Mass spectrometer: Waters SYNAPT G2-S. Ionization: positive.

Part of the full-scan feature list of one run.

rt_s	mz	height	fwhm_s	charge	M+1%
83	199.163	2.7e2	2	-	-
84	217.090	3.0e2	1	-	-
84	251.143	2.6e2	2	-	-
84	179.052	2.5e2	2	-	-
84	133.054	3.6e2	2	-	-
84	91.047	2.9e2	2	-	-
84	107.041	2.6e2	1	-	-
84	159.103	3.9e2	1	-	-
84	123.034	3.8e2	1	-	-
84	169.074	3.2e2	1	-	-
84	104.042	2.8e2	1	-	-
84	79.048	2.7e2	1	-	-
84	340.988	4.0e2	2	-	-
84	174.112	3.3e2	1	-	-
85	340.993	2.8e2	1	-	-
85	149.047	2.5e2	1	-	-
85	117.060	2.8e2	2	-	-
85	356.041	3.4e2	4	-	-
86	282.029	3.4e2	1	-	-
86	223.045	3.0e2	1	-	-
86	203.067	2.9e2	1	-	-
86	158.082	2.9e2	1	-	-
86	137.047	2.7e2	2	-	-
86	161.121	2.5e2	2	-	-
86	159.124	3.2e2	2	-	-
86	205.141	3.0e2	2	-	-
86	136.065	2.4e2	4	-	-
86	178.118	3.1e2	1	-	-
86	125.085	2.5e2	2	-	-
86	109.056	2.5e2	1	-	-
86	520.095	2.4e2	5	-	-
87	505.061	2.4e2	2	1	42
87	211.116	3.0e2	1	-	-
87	169.073	3.0e2	1	-	-
87	148.026	2.9e2	2	-	-
87	135.106	2.6e2	1	-	-
87	251.104	2.4e2	1	-	-
87	179.052	2.9e2	1	-	-
87	161.119	2.9e2	4	-	-
87	148.029	2.9e2	1	-	-
87	135.069	2.7e2	1	-	-
87	89.053	2.6e2	1	-	-
87	187.111	2.4e2	2	-	-
88	95.079	3.9e2	1	-	-
88	371.069	3.9e2	5	-	-
88	430.052	3.3e2	4	-	-
88	104.041	3.2e2	4	-	-
88	519.097	4.0e2	3	-	-
88	191.126	3.7e2	3	-	-
88	446.081	3.6e2	3	-	-
88	153.079	2.8e2	2	-	-
88	145.091	4.4e2	2	-	-
88	299.035	2.4e2	3	-	-
90	123.034	2.9e2	3	-	-
90	340.989	2.5e2	4	-	-
90	91.047	2.8e2	2	-	-
90	175.133	3.6e2	3	-	-
90	356.039	3.3e2	4	-	-
90	163.026	3.7e2	1	-	-
90	447.080	3.3e2	1	-	-
90	150.013	2.6e2	1	-	-
90	209.136	3.2e2	3	-	-
91	357.039	3.0e2	1	-	-
91	174.113	2.9e2	1	-	-
91	356.044	2.4e2	2	-	-
91	197.102	2.7e2	3	-	-
91	119.075	3.5e2	1	-	-
91	123.107	2.7e2	1	-	-
91	430.052	3.8e2	5	-	-
91	220.161	3.6e2	1	-	-
91	186.170	2.6e2	2	-	-
92	130.020	2.9e2	1	-	-
92	521.095	2.8e2	1	-	-
92	139.099	2.5e2	2	-	-
92	165.076	2.7e2	2	-	-
92	79.048	2.6e2	1	-	-
92	205.139	4.3e2	1	-	-
92	519.094	3.7e2	2	-	-
92	162.082	2.5e2	1	-	-
92	125.050	2.5e2	1	-	-
92	121.092	2.5e2	1	-	-
92	117.060	3.7e2	2	-	-
92	162.088	2.8e2	2	-	-
92	266.128	2.8e2	2	-	-
92	135.033	2.5e2	1	-	-
92	173.117	2.4e2	1	-	-
93	161.119	3.9e2	1	-	-
93	107.077	3.2e2	2	-	-
93	104.041	2.8e2	1	-	-
93	356.039	3.5e2	1	-	-
93	95.078	2.9e2	1	-	-
93	169.075	3.8e2	1	-	-
93	143.073	3.4e2	1	-	-
93	149.121	2.9e2	1	-	-
93	77.033	2.9e2	1	-	-
93	148.027	2.5e2	1	-	-
94	163.026	3.3e2	2	-	-
94	163.099	2.4e2	2	-	-
94	505.059	2.4e2	1	-	-
94	161.118	3.3e2	2	-	-
94	95.079	3.1e2	1	-	-
94	169.072	2.8e2	1	-	-
94	217.090	2.8e2	1	-	-
94	123.034	3.1e2	1	-	-
94	505.065	2.7e2	1	-	-
94	203.162	3.6e2	1	-	-
94	79.048	3.0e2	1	-	-
94	251.099	2.9e2	1	-	-
95	91.048	3.7e2	1	-	-
95	446.083	4.4e2	3	-	-
95	235.150	3.9e2	1	-	-
95	105.062	2.9e2	1	-	-
95	91.046	2.5e2	2	-	-
95	149.047	3.3e2	1	-	-
95	104.041	3.1e2	1	-	-
95	115.046	2.4e2	1	-	-
95	143.074	3.0e2	1	-	-
96	519.092	4.1e2	1	-	-
96	174.115	2.8e2	1	-	-
96	72.039	2.4e2	1	-	-
96	447.080	2.8e2	4	-	-
96	187.111	2.7e2	2	-	-
96	163.100	2.7e2	2	-	-
96	147.069	2.4e2	1	-	-
96	431.046	3.5e2	1	-	-
96	95.078	2.5e2	1	-	-
96	193.107	3.1e2	1	-	-
96	125.049	2.5e2	2	-	-
97	122.050	4.4e2	2	-	-
97	220.161	3.5e2	3	-	-
97	155.058	2.4e2	2	-	-
97	139.063	2.7e2	1	-	-
97	217.089	2.5e2	1	-	-
97	205.143	4.1e2	1	-	-
97	505.062	2.7e2	2	-	-
98	174.112	3.2e2	1	-	-
98	193.142	2.6e2	1	-	-
98	356.039	3.5e2	2	-	-
98	147.031	3.0e2	1	-	-
98	195.084	2.7e2	2	-	-
98	105.025	4.0e2	1	-	-
98	340.987	2.8e2	2	1	33
99	249.163	2.5e2	2	-	-
99	177.076	3.7e2	2	-	-
99	131.074	3.0e2	1	-	-
99	139.100	3.0e2	1	-	-
99	91.047	2.6e2	1	-	-
99	105.024	3.4e2	2	-	-
99	130.022	2.9e2	1	-	-
99	203.165	2.6e2	1	-	-
99	79.047	2.9e2	1	-	-
99	431.045	2.8e2	1	-	-
99	159.101	3.2e2	4	-	-
99	135.106	3.3e2	1	-	-
99	371.069	3.2e2	2	1	31
99	169.073	2.7e2	1	-	-
100	111.071	2.4e2	2	-	-
100	123.034	3.0e2	2	-	-
100	340.989	3.5e2	3	-	-
100	520.098	2.9e2	1	-	-
100	519.094	3.2e2	4	-	-
100	447.080	2.7e2	3	-	-
100	163.025	2.5e2	1	-	-
100	91.047	2.7e2	3	-	-
100	109.056	4.2e2	2	-	-
100	356.043	3.8e2	3	-	-
100	104.042	3.0e2	4	-	-
100	117.060	2.7e2	3	-	-
101	163.062	4.3e2	3	1	19
101	279.069	3.8e2	3	1	24
101	199.164	2.5e2	2	-	-
102	282.027	3.8e2	3	-	-
102	123.033	2.5e2	2	-	-
102	143.073	2.4e2	3	-	-
102	221.131	3.2e2	3	-	-
102	136.064	2.8e2	3	-	-
102	220.159	2.7e2	4	-	-
103	121.054	3.6e2	1	-	-
103	105.063	3.0e2	3	-	-
103	79.048	2.7e2	1	-	-
103	131.074	2.5e2	4	-	-
103	123.106	3.5e2	1	-	-
103	209.135	3.3e2	1	-	-
103	179.051	2.8e2	4	-	-
103	159.103	2.9e2	1	-	-
104	158.082	2.6e2	1	-	-
104	161.118	2.5e2	1	-	-
104	81.064	2.4e2	1	-	-
104	251.100	2.4e2	1	-	-
104	431.052	2.5e2	2	-	-
104	117.060	2.5e2	1	-	-
104	217.089	4.4e2	1	-	-
104	119.075	3.2e2	1	-	-
104	163.024	2.5e2	1	-	-
104	121.091	2.5e2	2	-	-
104	151.099	2.4e2	1	-	-
105	431.047	3.8e2	1	-	-
105	123.035	2.9e2	1	-	-
105	181.107	2.8e2	1	-	-
105	356.039	2.5e2	2	-	-
